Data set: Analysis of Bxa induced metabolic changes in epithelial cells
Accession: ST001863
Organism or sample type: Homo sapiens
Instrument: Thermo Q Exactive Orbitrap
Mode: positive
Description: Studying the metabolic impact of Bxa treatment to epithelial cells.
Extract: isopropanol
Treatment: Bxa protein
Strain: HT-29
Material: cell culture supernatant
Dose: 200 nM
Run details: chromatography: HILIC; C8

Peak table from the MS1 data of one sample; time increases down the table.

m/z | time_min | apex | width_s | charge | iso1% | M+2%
344.143 | 10.59 | 2.1e4 | 15 | 2 | 41 | -
164.074 | 10.65 | 3.9e4 | 7 | - | - | -
102.055 | 10.65 | 3.1e4 | 9 | - | - | -
158.027 | 10.69 | 1.3e5 | 19 | - | - | -
623.296 | 10.70 | 2.0e4 | 3 | - | - | -
241.130 | 10.70 | 2.3e4 | 6 | 1 | 15 | -
203.081 | 10.71 | 1.1e5 | 3 | - | - | -
203.081 | 10.75 | 1.3e5 | 2 | - | - | -
260.197 | 10.75 | 3.9e4 | 4 | 1 | 18 | -
140.068 | 10.76 | 2.3e4 | 45 | - | - | -
132.102 | 10.77 | 1.2e5 | 5 | - | - | -
74.096 | 10.77 | 9.0e4 | 11 | - | - | -
250.178 | 10.78 | 4.0e4 | 133 | - | - | -
132.102 | 10.83 | 1.4e5 | 54 | - | - | -
203.081 | 10.86 | 1.2e5 | 5 | - | - | -
74.096 | 10.86 | 8.1e4 | 1 | - | - | -
74.096 | 10.89 | 9.8e4 | 18 | - | - | -
86.096 | 10.89 | 5.4e4 | 25 | - | - | -
187.126 | 10.89 | 1.9e4 | 9 | - | - | -
141.959 | 10.91 | 8.1e4 | 22 | - | - | -
203.081 | 10.93 | 1.2e5 | 2 | - | - | -
152.071 | 10.93 | 1.9e4 | 83 | - | - | -
246.181 | 10.98 | 8.6e4 | 4 | 1 | 11 | -
203.081 | 11.00 | 1.2e5 | 4 | - | - | -
141.959 | 11.01 | 8.0e4 | 5 | - | - | -
141.959 | 11.06 | 8.8e4 | 2 | - | - | -
203.081 | 11.09 | 1.2e5 | 8 | - | - | -
141.959 | 11.10 | 8.6e4 | 3 | - | - | -
163.133 | 11.11 | 1.6e5 | 61 | - | - | -
195.123 | 11.12 | 3.4e4 | 64 | - | - | -
141.959 | 11.14 | 9.9e4 | 2 | - | - | -
158.027 | 11.17 | 1.5e5 | 25 | - | - | -
141.959 | 11.17 | 9.8e4 | 2 | - | - | -
86.096 | 11.20 | 5.2e4 | 82 | - | - | -
129.102 | 11.20 | 3.4e4 | 6 | - | - | -
203.081 | 11.21 | 1.2e5 | 7 | - | - | -
118.065 | 11.21 | 4.7e4 | 31 | - | - | -
141.959 | 11.21 | 9.7e4 | 3 | - | - | -
74.096 | 11.22 | 9.4e4 | 11 | - | - | -
162.076 | 11.22 | 6.3e4 | 56 | - | - | -
146.081 | 11.22 | 6.0e4 | 100 | - | - | -
141.959 | 11.24 | 9.9e4 | 3 | - | - | -
438.379 | 11.24 | 2.5e4 | 339 | - | - | -
84.960 | 11.28 | 6.4e4 | 4 | - | - | -
158.027 | 11.31 | 1.5e5 | 11 | - | - | -
189.160 | 11.36 | 6.1e4 | 1 | - | - | -
74.096 | 11.37 | 8.3e4 | 5 | - | - | -
84.960 | 11.45 | 6.4e4 | 7 | - | - | -
130.086 | 11.45 | 5.5e4 | 14 | - | - | -
190.163 | 11.45 | 1.4e5 | 6 | 1 | 4 | -
184.073 | 11.46 | 2.7e4 | 26 | - | - | -
203.081 | 11.47 | 1.2e5 | 7 | - | - | -
158.027 | 11.50 | 1.6e5 | 14 | - | - | -
141.959 | 11.51 | 1.2e5 | 4 | - | - | -
623.195 | 11.52 | 2.3e4 | 2 | - | - | -
203.081 | 11.53 | 1.2e5 | 6 | - | - | -
162.076 | 11.55 | 6.4e4 | 34 | - | - | -
179.128 | 11.61 | 3.9e4 | 5 | 2 | 19 | -
357.250 | 11.63 | 2.3e4 | 5 | 1 | 26 | -
203.081 | 11.67 | 1.2e5 | 7 | - | - | -
84.960 | 11.68 | 6.3e4 | 23 | - | - | -
128.071 | 11.71 | 5.1e4 | 131 | - | - | -
143.997 | 11.71 | 5.9e4 | 265 | - | - | -
203.081 | 11.72 | 1.2e5 | 3 | - | - | -
144.982 | 11.74 | 7.6e4 | 139 | - | - | -
170.081 | 11.75 | 9.6e4 | 14 | - | - | -
203.081 | 11.77 | 1.2e5 | 2 | - | - | -
203.081 | 11.81 | 1.2e5 | 1 | - | - | -
203.081 | 11.84 | 1.2e5 | 3 | - | - | -
74.096 | 11.88 | 9.8e4 | 33 | - | - | -
203.081 | 11.88 | 1.3e5 | 2 | - | - | -
226.952 | 11.90 | 2.2e4 | 306 | - | - | -
203.081 | 11.91 | 1.3e5 | 3 | - | - | -
113.964 | 11.94 | 3.5e4 | 47 | - | - | -
170.081 | 11.95 | 8.9e4 | 36 | - | - | -
203.081 | 11.97 | 1.2e5 | 2 | - | - | -
118.065 | 11.97 | 5.2e4 | 48 | - | - | -
203.081 | 12.00 | 1.3e5 | 8 | - | - | -
171.149 | 12.02 | 6.2e4 | 363 | - | - | -
162.076 | 12.11 | 7.4e4 | 22 | 1 | 8 | -
125.986 | 12.13 | 2.0e5 | 5 | - | - | -
74.096 | 12.13 | 1.0e5 | 4 | - | - | -
203.081 | 12.14 | 1.2e5 | 2 | - | - | -
203.081 | 12.18 | 1.2e5 | 2 | - | - | -
84.960 | 12.18 | 6.0e4 | 5 | - | - | -
125.986 | 12.22 | 1.9e5 | 3 | - | - | -
203.081 | 12.22 | 1.2e5 | 2 | - | - | -
203.081 | 12.27 | 1.3e5 | 4 | - | - | -
125.986 | 12.29 | 2.0e5 | 4 | - | - | -
203.081 | 12.33 | 1.2e5 | 2 | - | - | -
125.986 | 12.36 | 1.9e5 | 5 | - | - | -
74.096 | 12.38 | 9.3e4 | 16 | - | - | -
203.081 | 12.39 | 1.2e5 | 2 | - | - | -
203.081 | 12.42 | 1.2e5 | 2 | - | - | -
203.081 | 12.45 | 1.3e5 | 2 | - | - | -
118.065 | 12.49 | 5.4e4 | 41 | - | - | -
114.091 | 12.49 | 2.9e4 | 317 | - | - | -
74.096 | 12.50 | 9.6e4 | 22 | - | - | -
197.173 | 12.50 | 4.1e4 | 363 | - | - | -
353.936 | 12.50 | 1.8e4 | 262 | - | - | -
84.960 | 12.51 | 5.9e4 | 23 | - | - | -
170.081 | 12.55 | 7.6e4 | 2 | - | - | -
162.076 | 12.55 | 7.1e4 | 30 | - | - | -
125.986 | 12.55 | 1.9e5 | 15 | - | - | -
163.133 | 12.56 | 1.9e5 | 102 | - | - | -
86.096 | 12.57 | 5.1e4 | 25 | - | - | -
204.134 | 12.57 | 4.9e4 | 103 | - | - | -
128.071 | 12.58 | 5.3e4 | 40 | - | - | -
203.081 | 12.59 | 1.3e5 | 11 | - | - | -
84.044 | 12.61 | 2.7e4 | 320 | - | - | -
199.189 | 12.63 | 5.5e4 | 230 | - | - | -
84.960 | 12.64 | 5.7e4 | 116 | - | - | -
158.027 | 12.72 | 1.8e5 | 77 | - | - | -
388.254 | 12.72 | 2.2e4 | 316 | - | - | -
203.081 | 12.72 | 1.2e5 | 3 | - | - | -
125.986 | 12.76 | 1.9e5 | 6 | - | - | -
86.096 | 12.76 | 4.9e4 | 63 | - | - | -
203.081 | 12.81 | 1.2e5 | 2 | - | - | -
128.071 | 12.81 | 4.9e4 | 19 | - | - | -
125.986 | 12.83 | 1.8e5 | 4 | - | - | -
159.969 | 12.83 | 4.9e4 | 78 | - | - | -
74.096 | 12.84 | 9.5e4 | 13 | - | - | -
203.081 | 12.85 | 1.3e5 | 3 | - | - | -
125.986 | 12.89 | 1.9e5 | 4 | - | - | -
162.076 | 12.89 | 6.9e4 | 19 | - | - | -
158.027 | 12.89 | 1.8e5 | 1 | - | - | -
203.081 | 12.90 | 1.2e5 | 3 | - | - | -
182.985 | 12.92 | 7.3e4 | 90 | - | - | -
163.133 | 12.92 | 1.8e5 | 2 | - | - | -
158.027 | 12.93 | 1.8e5 | 7 | - | - | -
203.081 | 12.94 | 1.2e5 | 7 | - | - | -
125.986 | 12.95 | 1.8e5 | 2 | - | - | -
163.133 | 12.96 | 1.8e5 | 3 | - | - | -
125.986 | 13.00 | 1.8e5 | 5 | - | - | -
132.102 | 13.02 | 1.1e5 | 16 | - | - | -
74.096 | 13.02 | 7.8e4 | 1 | - | - | -
125.986 | 13.05 | 1.9e5 | 1 | - | - | -
203.081 | 13.07 | 1.2e5 | 3 | - | - | -
163.133 | 13.08 | 1.8e5 | 17 | - | - | -
113.964 | 13.08 | 5.2e4 | 71 | - | - | -
130.086 | 13.08 | 3.3e4 | 201 | - | - | -
182.985 | 13.09 | 7.3e4 | 10 | - | - | -
210.058 | 13.10 | 2.4e4 | 197 | - | - | -
203.081 | 13.11 | 1.3e5 | 3 | - | - | -
74.096 | 13.11 | 9.0e4 | 9 | - | - | -
125.986 | 13.11 | 1.8e5 | 3 | - | - | -
203.081 | 13.15 | 1.3e5 | 3 | - | - | -
158.027 | 13.15 | 1.9e5 | 7 | - | - | -
158.027 | 13.17 | 1.7e5 | 2 | - | - | -
118.065 | 13.20 | 5.9e4 | 37 | - | - | -
125.986 | 13.20 | 1.8e5 | 9 | - | - | -
146.081 | 13.20 | 6.6e4 | 73 | - | - | -
203.081 | 13.21 | 1.3e5 | 4 | - | - | -
74.096 | 13.25 | 8.1e4 | 8 | - | - | -
162.076 | 13.25 | 6.8e4 | 7 | - | - | -
158.027 | 13.27 | 1.8e5 | 4 | - | - | -
182.985 | 13.27 | 7.4e4 | 3 | 1 | 8 | -
126.055 | 13.27 | 3.1e4 | 297 | - | - | -
132.102 | 13.28 | 1.1e5 | 2 | - | - | -
203.081 | 13.31 | 1.3e5 | 3 | - | - | -
132.102 | 13.31 | 1.1e5 | 47 | - | - | -
182.985 | 13.31 | 7.1e4 | 5 | - | - | -
158.027 | 13.31 | 1.9e5 | 18 | - | - | -
217.107 | 13.33 | 1.8e4 | 7 | - | - | -
203.081 | 13.35 | 1.3e5 | 2 | - | - | -
182.985 | 13.39 | 6.8e4 | 2 | - | - | -
74.096 | 13.41 | 8.8e4 | 5 | - | - | -
182.985 | 13.42 | 7.1e4 | 3 | - | - | -
163.133 | 13.43 | 1.9e5 | 10 | - | - | -
214.096 | 13.43 | 1.8e4 | 6 | - | - | -
162.076 | 13.47 | 6.6e4 | 2 | - | - | -
125.986 | 13.47 | 1.6e5 | 2 | - | - | -
203.081 | 13.47 | 1.3e5 | 6 | - | - | -
170.081 | 13.50 | 6.2e4 | 149 | - | - | -
185.092 | 13.50 | 1.8e4 | 257 | - | - | -
74.096 | 13.51 | 8.3e4 | 7 | - | - | -
203.081 | 13.52 | 1.2e5 | 3 | - | - | -
162.076 | 13.54 | 6.6e4 | 2 | - | - | -
163.133 | 13.56 | 1.9e5 | 17 | - | - | -
203.081 | 13.56 | 1.3e5 | 2 | - | - | -
203.081 | 13.63 | 1.3e5 | 7 | - | - | -
125.986 | 13.63 | 1.7e5 | 6 | - | - | -
182.985 | 13.63 | 7.7e4 | 12 | - | - | -
74.096 | 13.64 | 9.1e4 | 7 | - | - | -
162.076 | 13.64 | 7.6e4 | 4 | - | - | -
100.112 | 13.64 | 2.3e4 | 362 | - | - | -
107.070 | 13.68 | 3.4e4 | 310 | - | - | -
130.159 | 13.68 | 2.2e4 | 319 | - | - | -
158.027 | 13.69 | 1.9e5 | 10 | - | - | -
128.071 | 13.69 | 5.1e4 | 107 | - | - | -
74.096 | 13.70 | 8.5e4 | 9 | - | - | -
162.076 | 13.70 | 6.9e4 | 2 | - | - | -
125.986 | 13.71 | 1.6e5 | 2 | - | - | -
203.081 | 13.71 | 1.3e5 | 3 | - | - | -
182.985 | 13.78 | 7.5e4 | 3 | - | - | -
158.027 | 13.79 | 1.9e5 | 10 | - | - | -
152.118 | 13.82 | 2.2e4 | 362 | - | - | -
163.133 | 13.82 | 2.0e5 | 10 | - | - | -
162.076 | 13.82 | 7.0e4 | 5 | - | - | -
203.081 | 13.84 | 1.4e5 | 7 | - | - | -
203.081 | 13.87 | 1.3e5 | 2 | - | - | -
239.149 | 13.87 | 3.7e4 | 321 | - | - | -
214.095 | 13.87 | 2.4e4 | 14 | - | - | -
146.081 | 13.88 | 6.2e4 | 10 | - | - | -
214.084 | 13.88 | 1.8e4 | 3 | - | - | -
125.986 | 13.89 | 1.7e5 | 5 | - | - | -
182.985 | 13.90 | 7.8e4 | 10 | - | - | -
162.076 | 13.90 | 7.1e4 | 6 | - | - | -
74.096 | 13.92 | 7.8e4 | 2 | - | - | -
399.251 | 13.94 | 3.6e4 | 363 | - | - | -
163.133 | 13.94 | 1.8e5 | 5 | - | - | -
158.027 | 13.96 | 1.9e5 | 6 | - | - | -
125.986 | 13.98 | 1.6e5 | 2 | - | - | -
141.000 | 13.98 | 6.5e4 | 195 | - | - | -
203.081 | 13.99 | 1.3e5 | 1 | - | - | -
163.133 | 14.02 | 1.8e5 | 4 | - | - | -
125.986 | 14.02 | 1.7e5 | 2 | - | - | -
74.096 | 14.02 | 8.5e4 | 4 | - | - | -
118.065 | 14.02 | 5.4e4 | 53 | - | - | -
158.027 | 14.04 | 1.8e5 | 3 | - | - | -
203.081 | 14.06 | 1.3e5 | 4 | - | - | -
146.081 | 14.06 | 6.4e4 | 20 | - | - | -
125.986 | 14.06 | 1.7e5 | 3 | - | - | -
162.076 | 14.06 | 7.2e4 | 18 | - | - | -
163.133 | 14.07 | 1.8e5 | 2 | - | - | -
163.133 | 14.09 | 1.9e5 | 2 | - | - | -
74.096 | 14.09 | 7.9e4 | 4 | - | - | -
125.986 | 14.12 | 1.6e5 | 2 | - | - | -
203.081 | 14.14 | 1.3e5 | 9 | - | - | -
74.096 | 14.18 | 8.1e4 | 3 | - | - | -
182.985 | 14.20 | 8.0e4 | 19 | - | - | -
132.102 | 14.22 | 1.1e5 | 10 | - | - | -
214.083 | 14.23 | 1.8e4 | 6 | - | - | -
125.986 | 14.24 | 1.7e5 | 8 | - | - | -
203.081 | 14.25 | 1.4e5 | 3 | - | - | -
74.096 | 14.25 | 8.0e4 | 10 | - | - | -
123.055 | 14.25 | 2.7e4 | 320 | - | - | -
203.081 | 14.29 | 1.3e5 | 3 | - | - | -
146.081 | 14.31 | 5.8e4 | 8 | - | - | -
432.281 | 14.31 | 1.9e4 | 279 | - | - | -
159.969 | 14.33 | 5.7e4 | 84 | - | - | -
203.081 | 14.35 | 1.2e5 | 2 | - | - | -
125.986 | 14.36 | 1.6e5 | 3 | - | - | -
163.133 | 14.37 | 1.9e5 | 19 | - | - | -
74.096 | 14.38 | 8.4e4 | 20 | - | - | -
158.027 | 14.40 | 1.9e5 | 35 | - | - | -
125.986 | 14.42 | 1.6e5 | 2 | - | - | -
162.076 | 14.43 | 7.2e4 | 7 | - | - | -
125.986 | 14.45 | 1.6e5 | 5 | - | - | -
141.000 | 14.46 | 6.6e4 | 103 | - | - | -
162.076 | 14.47 | 6.4e4 | 3 | - | - | -
203.081 | 14.50 | 1.3e5 | 6 | - | - | -
182.985 | 14.50 | 7.8e4 | 5 | - | - | -
146.081 | 14.51 | 6.1e4 | 13 | - | - | -
125.986 | 14.54 | 1.7e5 | 3 | - | - | -
182.985 | 14.54 | 7.8e4 | 8 | - | - | -
203.085 | 14.55 | 1.5e5 | 1 | 1 | 20 | -
189.070 | 14.55 | 8.4e4 | 1 | - | - | -
204.093 | 14.55 | 4.7e4 | 1 | - | - | -
215.073 | 14.55 | 4.1e4 | 1 | - | - | -
214.065 | 14.55 | 2.1e4 | 2 | - | - | -
162.076 | 14.57 | 7.5e4 | 5 | - | - | -
194.154 | 14.58 | 4.0e4 | 364 | - | - | -
203.081 | 14.58 | 1.3e5 | 6 | - | - | -
159.969 | 14.58 | 5.5e4 | 31 | - | - | -
125.986 | 14.59 | 1.6e5 | 5 | - | - | -
162.076 | 14.62 | 7.5e4 | 7 | - | - | -
214.083 | 14.66 | 1.8e4 | 5 | - | - | -
203.081 | 14.66 | 1.2e5 | 3 | - | - | -
146.081 | 14.70 | 5.5e4 | 7 | - | - | -
162.076 | 14.71 | 7.4e4 | 6 | - | - | -
214.096 | 14.71 | 1.8e4 | 9 | - | - | -
203.081 | 14.72 | 1.2e5 | 1 | - | - | -
84.960 | 14.72 | 5.2e4 | 42 | - | - | -
166.086 | 14.72 | 2.9e4 | 88 | - | - | -
203.081 | 14.74 | 1.3e5 | 1 | - | - | -
144.982 | 14.74 | 7.6e4 | 113 | - | - | -
146.081 | 14.76 | 6.3e4 | 47 | - | - | -
304.894 | 14.78 | 2.8e4 | 221 | - | - | -
215.089 | 14.79 | 1.9e4 | 64 | - | - | -
125.986 | 14.80 | 1.7e5 | 10 | - | - | -
182.985 | 14.81 | 9.1e4 | 10 | - | - | -
203.081 | 14.83 | 1.3e5 | 1 | - | - | -
162.076 | 14.86 | 7.0e4 | 5 | - | - | -
128.071 | 14.86 | 4.8e4 | 23 | - | - | -
125.986 | 14.89 | 1.7e5 | 9 | - | - | -
158.027 | 14.92 | 2.0e5 | 26 | - | - | -
203.081 | 14.93 | 1.3e5 | 4 | - | - | -
125.986 | 14.98 | 1.6e5 | 2 | - | - | -
203.081 | 15.00 | 1.3e5 | 5 | - | - | -
162.076 | 15.00 | 7.9e4 | 8 | - | - | -
162.076 | 15.07 | 7.4e4 | 8 | - | - | -
344.228 | 15.07 | 2.5e4 | 292 | - | - | -
182.985 | 15.07 | 8.9e4 | 20 | - | - | -
203.081 | 15.09 | 1.3e5 | 1 | - | - | -
214.096 | 15.09 | 1.8e4 | 14 | - | - | -
144.982 | 15.11 | 7.7e4 | 4 | - | - | -
203.081 | 15.11 | 1.2e5 | 1 | - | - | -
125.986 | 15.14 | 1.6e5 | 1 | - | - | -
203.081 | 15.14 | 1.3e5 | 3 | - | - | -
74.096 | 15.15 | 8.8e4 | 38 | - | - | -
203.081 | 15.18 | 1.3e5 | 2 | - | - | -
125.986 | 15.22 | 1.7e5 | 2 | - | - | -
113.964 | 15.22 | 6.7e4 | 137 | - | - | -
203.081 | 15.23 | 1.4e5 | 9 | - | - | -
163.133 | 15.24 | 2.0e5 | 54 | - | - | -
125.986 | 15.27 | 1.5e5 | 3 | - | - | -
182.985 | 15.27 | 8.7e4 | 11 | - | - | -
159.969 | 15.27 | 5.6e4 | 22 | - | - | -
125.986 | 15.30 | 1.7e5 | 3 | - | - | -
298.878 | 15.32 | 2.9e4 | 212 | - | - | -
158.027 | 15.34 | 1.9e5 | 13 | - | - | -
125.986 | 15.35 | 1.6e5 | 2 | - | - | -
163.133 | 15.37 | 1.9e5 | 7 | - | - | -
125.986 | 15.37 | 1.7e5 | 1 | - | - | -
203.081 | 15.37 | 1.3e5 | 3 | - | - | -
158.027 | 15.38 | 1.8e5 | 6 | - | - | -
214.084 | 15.38 | 1.8e4 | 9 | - | - | -
125.986 | 15.41 | 1.6e5 | 2 | - | - | -
144.982 | 15.41 | 8.0e4 | 45 | - | - | -
159.969 | 15.41 | 5.8e4 | 34 | - | - | -
195.123 | 15.43 | 4.2e4 | 253 | - | - | -
151.096 | 15.46 | 1.8e4 | 148 | - | - | -
144.066 | 15.48 | 2.9e4 | 317 | - | - | -
100.076 | 15.49 | 3.8e4 | 324 | - | - | -
125.986 | 15.50 | 1.6e5 | 6 | - | - | -
149.023 | 15.54 | 2.0e4 | 202 | - | - | -
199.189 | 15.57 | 5.3e4 | 113 | - | - | -
203.081 | 15.57 | 1.3e5 | 2 | - | - | -
125.986 | 15.58 | 1.7e5 | 7 | - | - | -
162.076 | 15.59 | 7.3e4 | 27 | - | - | -
84.960 | 15.59 | 5.3e4 | 41 | - | - | -
182.985 | 15.59 | 8.9e4 | 20 | - | - | -
366.865 | 15.61 | 2.0e4 | 245 | - | - | -
158.027 | 15.62 | 1.9e5 | 19 | - | - | -
203.081 | 15.62 | 1.3e5 | 2 | - | - | -
125.986 | 15.65 | 1.6e5 | 3 | - | - | -
271.917 | 15.68 | 2.3e4 | 223 | - | - | -
125.986 | 15.70 | 1.7e5 | 3 | - | - | -
113.964 | 15.71 | 6.3e4 | 25 | - | - | -
214.083 | 15.72 | 2.0e4 | 7 | - | - | -
203.081 | 15.73 | 1.4e5 | 5 | - | - | -
162.076 | 15.74 | 7.2e4 | 13 | - | - | -
125.986 | 15.74 | 1.6e5 | 1 | - | - | -
158.027 | 15.79 | 1.9e5 | 8 | - | - | -
300.202 | 15.80 | 2.0e4 | 318 | - | - | -
125.986 | 15.81 | 1.6e5 | 6 | - | - | -
203.081 | 15.81 | 1.3e5 | 6 | - | - | -
146.980 | 15.82 | 3.8e4 | 315 | - | - | -
125.986 | 15.88 | 1.6e5 | 3 | - | - | -
182.985 | 15.89 | 8.8e4 | 10 | 1 | 6 | -
74.096 | 15.89 | 8.1e4 | 10 | - | - | -
162.076 | 15.89 | 7.6e4 | 4 | - | - | -
203.081 | 15.91 | 1.7e5 | 6 | - | - | -
212.074 | 15.98 | 5.0e4 | 5 | - | - | -
215.087 | 16.00 | 1.8e4 | 4 | - | - | -
